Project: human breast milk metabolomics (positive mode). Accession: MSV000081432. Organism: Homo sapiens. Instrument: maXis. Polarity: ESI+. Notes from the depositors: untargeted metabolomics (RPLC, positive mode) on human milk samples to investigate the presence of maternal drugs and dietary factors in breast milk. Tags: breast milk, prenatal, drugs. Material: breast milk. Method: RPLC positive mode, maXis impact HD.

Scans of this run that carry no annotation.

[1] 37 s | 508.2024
Masse 91.0370 Int. 9;
Masse 103.0564 Int. 25;
Masse 120.0803 Int. 100;
Masse 121.0842 Int. 15;
Masse 145.0509 Int. 13;
Masse 149.0606 Int. 18;
Masse 150.0655 Int. 11;
Masse 166.0862 Int. 96;
Masse 279.0374 Int. 13;
Masse 365.1047 Int. 17

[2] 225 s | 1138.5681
Masse 183.1491 Int. 37;
Masse 188.0538 Int. 10;
Masse 211.1443 Int. 34;
Masse 212.1487 Int. 10;
Masse 233.1666 Int. 16;
Masse 286.1781 Int. 100;
Masse 286.2327 Int. 10;
Masse 287.1790 Int. 35;
Masse 310.2161 Int. 13;
Masse 872.3586 Int. 10

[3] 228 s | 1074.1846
Masse 183.1493 Int. 21;
Masse 189.1248 Int. 12;
Masse 211.1450 Int. 40;
Masse 212.1493 Int. 8;
Masse 244.0918 Int. 8;
Masse 284.1692 Int. 9;
Masse 286.1764 Int. 100;
Masse 287.1813 Int. 18;
Masse 385.2448 Int. 9;
Masse 1070.4880 Int. 7

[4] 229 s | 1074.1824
Masse 183.1491 Int. 30;
Masse 189.1206 Int. 15;
Masse 211.1449 Int. 15;
Masse 286.1757 Int. 100;
Masse 286.2362 Int. 8;
Masse 287.1794 Int. 19;
Masse 288.1731 Int. 8;
Masse 457.2211 Int. 8;
Masse 752.3251 Int. 11;
Masse 875.4265 Int. 8

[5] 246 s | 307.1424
Masse 149.0130 Int. 20;
Masse 155.0375 Int. 27;
Masse 167.0234 Int. 11;
Masse 173.0490 Int. 20;
Masse 189.9780 Int. 9;
Masse 191.0592 Int. 37;
Masse 192.0639 Int. 15;
Masse 209.0710 Int. 100;
Masse 227.0855 Int. 12;
Masse 247.0779 Int. 16

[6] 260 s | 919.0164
Masse 101.0720 Int. 66;
Masse 110.0711 Int. 71;
Masse 119.0791 Int. 70;
Masse 169.1358 Int. 100;
Masse 183.1173 Int. 57;
Masse 185.0970 Int. 53;
Masse 205.1213 Int. 67;
Masse 298.2196 Int. 53;
Masse 313.1861 Int. 83;
Masse 713.3893 Int. 53

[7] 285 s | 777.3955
Masse 84.0789 Int. 37;
Masse 110.0703 Int. 24;
Masse 114.0912 Int. 24;
Masse 120.0828 Int. 32;
Masse 129.1026 Int. 100;
Masse 142.0865 Int. 33;
Masse 153.1055 Int. 27;
Masse 187.1463 Int. 24;
Masse 239.1147 Int. 29;
Masse 257.1170 Int. 29

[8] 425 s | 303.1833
Masse 95.0856 Int. 18;
Masse 121.0130 Int. 34;
Masse 137.0090 Int. 62;
Masse 153.0031 Int. 38;
Masse 155.0196 Int. 38;
Masse 156.0192 Int. 15;
Masse 157.0156 Int. 14;
Masse 171.0138 Int. 100;
Masse 219.0896 Int. 18;
Masse 237.0969 Int. 16

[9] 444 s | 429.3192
Masse 172.1034 Int. 3;
Masse 243.0748 Int. 3;
Masse 245.0561 Int. 3;
Masse 265.1332 Int. 3;
Masse 296.1268 Int. 3;
Masse 311.2918 Int. 3;
Masse 345.2454 Int. 3;
Masse 351.2151 Int. 3;
Masse 355.1900 Int. 3;
Masse 429.3198 Int. 100

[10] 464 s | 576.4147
Masse 90.9744 Int. 18;
Masse 126.0480 Int. 15;
Masse 138.0509 Int. 16;
Masse 140.0715 Int. 19;
Masse 171.0046 Int. 15;
Masse 221.1102 Int. 15;
Masse 268.1174 Int. 18;
Masse 321.2071 Int. 15;
Masse 366.8716 Int. 19;
Masse 576.4138 Int. 100

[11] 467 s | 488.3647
Masse 177.1283 Int. 9;
Masse 184.8944 Int. 8;
Masse 201.0418 Int. 8;
Masse 233.9728 Int. 8;
Masse 239.1304 Int. 8;
Masse 265.0298 Int. 9;
Masse 305.1629 Int. 9;
Masse 422.8721 Int. 9;
Masse 434.2361 Int. 10;
Masse 488.3627 Int. 100

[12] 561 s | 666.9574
Masse 87.0448 Int. 100;
Masse 175.1353 Int. 51;
Masse 255.1594 Int. 29;
Masse 255.1834 Int. 29;
Masse 261.1727 Int. 42;
Masse 319.2246 Int. 29;
Masse 341.1894 Int. 37;
Masse 399.2425 Int. 29;
Masse 403.3376 Int. 28;
Masse 646.4299 Int. 57

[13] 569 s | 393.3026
Masse 121.0323 Int. 9;
Masse 144.0731 Int. 6;
Masse 149.0260 Int. 100;
Masse 150.0286 Int. 24;
Masse 158.0881 Int. 5;
Masse 159.0390 Int. 6;
Masse 184.8875 Int. 8;
Masse 249.1657 Int. 5;
Masse 254.1005 Int. 8;
Masse 393.2990 Int. 13

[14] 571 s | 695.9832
Masse 87.0453 Int. 100;
Masse 185.8904 Int. 35;
Masse 200.1230 Int. 32;
Masse 203.1318 Int. 35;
Masse 229.1448 Int. 29;
Masse 341.2009 Int. 45;
Masse 359.2097 Int. 76;
Masse 417.2516 Int. 28;
Masse 475.2916 Int. 48;
Masse 694.4615 Int. 32

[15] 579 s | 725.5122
Masse 81.0743 Int. 32;
Masse 87.0474 Int. 100;
Masse 175.1362 Int. 46;
Masse 203.1326 Int. 65;
Masse 262.1797 Int. 36;
Masse 284.8195 Int. 62;
Masse 399.2469 Int. 55;
Masse 429.3036 Int. 33;
Masse 704.4799 Int. 34;
Masse 704.9948 Int. 36

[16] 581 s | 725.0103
Masse 87.0471 Int. 100;
Masse 87.0646 Int. 35;
Masse 184.8968 Int. 33;
Masse 200.1244 Int. 41;
Masse 203.1337 Int. 85;
Masse 215.1739 Int. 36;
Masse 233.1848 Int. 64;
Masse 261.1727 Int. 52;
Masse 352.8062 Int. 50;
Masse 704.9864 Int. 57

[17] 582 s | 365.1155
Masse 80.9492 Int. 16;
Masse 113.0668 Int. 14;
Masse 191.1847 Int. 15;
Masse 227.1992 Int. 13;
Masse 271.2112 Int. 14;
Masse 305.0943 Int. 19;
Masse 321.1693 Int. 14;
Masse 321.2085 Int. 13;
Masse 363.2564 Int. 19;
Masse 365.1143 Int. 100

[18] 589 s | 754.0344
Masse 87.0482 Int. 100;
Masse 184.0786 Int. 57;
Masse 226.9588 Int. 41;
Masse 233.1769 Int. 41;
Masse 234.1814 Int. 29;
Masse 261.1782 Int. 35;
Masse 284.8212 Int. 43;
Masse 399.2467 Int. 32;
Masse 531.3310 Int. 40;
Masse 733.5035 Int. 59

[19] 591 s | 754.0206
Masse 87.0460 Int. 100;
Masse 117.0921 Int. 38;
Masse 145.0893 Int. 37;
Masse 203.1305 Int. 31;
Masse 204.1360 Int. 38;
Masse 216.9236 Int. 33;
Masse 359.2120 Int. 38;
Masse 417.2527 Int. 45;
Masse 475.2872 Int. 36;
Masse 734.5199 Int. 38

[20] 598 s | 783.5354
Masse 87.0428 Int. 100;
Masse 175.1332 Int. 51;
Masse 203.1281 Int. 51;
Masse 229.1374 Int. 69;
Masse 261.1714 Int. 54;
Masse 417.2413 Int. 41;
Masse 473.2729 Int. 42;
Masse 589.3710 Int. 41;
Masse 762.5080 Int. 82;
Masse 765.5050 Int. 49

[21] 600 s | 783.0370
Masse 87.0444 Int. 100;
Masse 145.0864 Int. 79;
Masse 200.1224 Int. 61;
Masse 203.1276 Int. 99;
Masse 204.1340 Int. 59;
Masse 226.9519 Int. 100;
Masse 341.1960 Int. 63;
Masse 359.2003 Int. 51;
Masse 399.2371 Int. 50;
Masse 533.3359 Int. 52

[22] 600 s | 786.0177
Masse 87.0455 Int. 19;
Masse 184.0716 Int. 16;
Masse 203.1262 Int. 13;
Masse 233.1770 Int. 11;
Masse 261.1670 Int. 13;
Masse 319.2156 Int. 12;
Masse 418.2455 Int. 15;
Masse 762.5048 Int. 13;
Masse 765.4985 Int. 12;
Masse 786.0140 Int. 100

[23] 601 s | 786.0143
Masse 86.0987 Int. 12;
Masse 87.0446 Int. 35;
Masse 184.0722 Int. 15;
Masse 226.9501 Int. 21;
Masse 365.0991 Int. 16;
Masse 399.2397 Int. 13;
Masse 475.2790 Int. 21;
Masse 733.9749 Int. 12;
Masse 762.5193 Int. 21;
Masse 786.0135 Int. 100

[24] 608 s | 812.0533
Masse 87.0446 Int. 92;
Masse 90.9762 Int. 50;
Masse 145.0863 Int. 63;
Masse 200.1202 Int. 52;
Masse 203.1266 Int. 100;
Masse 233.1716 Int. 59;
Masse 341.1887 Int. 50;
Masse 359.2006 Int. 43;
Masse 765.4986 Int. 39;
Masse 809.5170 Int. 37

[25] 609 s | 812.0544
Masse 87.0433 Int. 100;
Masse 117.0884 Int. 64;
Masse 145.0828 Int. 60;
Masse 200.1228 Int. 44;
Masse 203.1280 Int. 95;
Masse 291.2144 Int. 62;
Masse 319.2134 Int. 41;
Masse 359.2030 Int. 57;
Masse 475.2852 Int. 42;
Masse 792.0246 Int. 42

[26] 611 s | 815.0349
Masse 87.0457 Int. 11;
Masse 203.1281 Int. 28;
Masse 204.1286 Int. 10;
Masse 261.1672 Int. 10;
Masse 316.6953 Int. 10;
Masse 319.2167 Int. 13;
Masse 649.4037 Int. 11;
Masse 791.0535 Int. 10;
Masse 791.5319 Int. 12;
Masse 815.0379 Int. 100

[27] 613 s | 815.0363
Masse 45.9616 Int. 18;
Masse 97.0633 Int. 21;
Masse 170.9657 Int. 19;
Masse 184.0762 Int. 23;
Masse 200.1218 Int. 20;
Masse 229.1361 Int. 23;
Masse 258.1598 Int. 26;
Masse 419.2580 Int. 23;
Masse 591.3710 Int. 22;
Masse 815.0337 Int. 100

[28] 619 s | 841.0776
Masse 87.0441 Int. 75;
Masse 145.0898 Int. 54;
Masse 175.1322 Int. 46;
Masse 200.1225 Int. 38;
Masse 203.1279 Int. 100;
Masse 226.9551 Int. 34;
Masse 261.1707 Int. 40;
Masse 342.1916 Int. 28;
Masse 359.2061 Int. 28;
Masse 649.4202 Int. 30

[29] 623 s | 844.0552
Masse 163.0011 Int. 10;
Masse 175.1342 Int. 15;
Masse 203.1269 Int. 14;
Masse 218.1502 Int. 9;
Masse 226.9469 Int. 10;
Masse 258.1696 Int. 9;
Masse 313.9990 Int. 10;
Masse 399.2303 Int. 11;
Masse 763.4628 Int. 9;
Masse 844.0555 Int. 100

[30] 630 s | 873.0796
Masse 87.0439 Int. 18;
Masse 145.0863 Int. 16;
Masse 200.1214 Int. 20;
Masse 203.1274 Int. 20;
Masse 215.1422 Int. 15;
Masse 229.1453 Int. 15;
Masse 319.2087 Int. 13;
Masse 417.2491 Int. 12;
Masse 475.2859 Int. 15;
Masse 873.0748 Int. 100
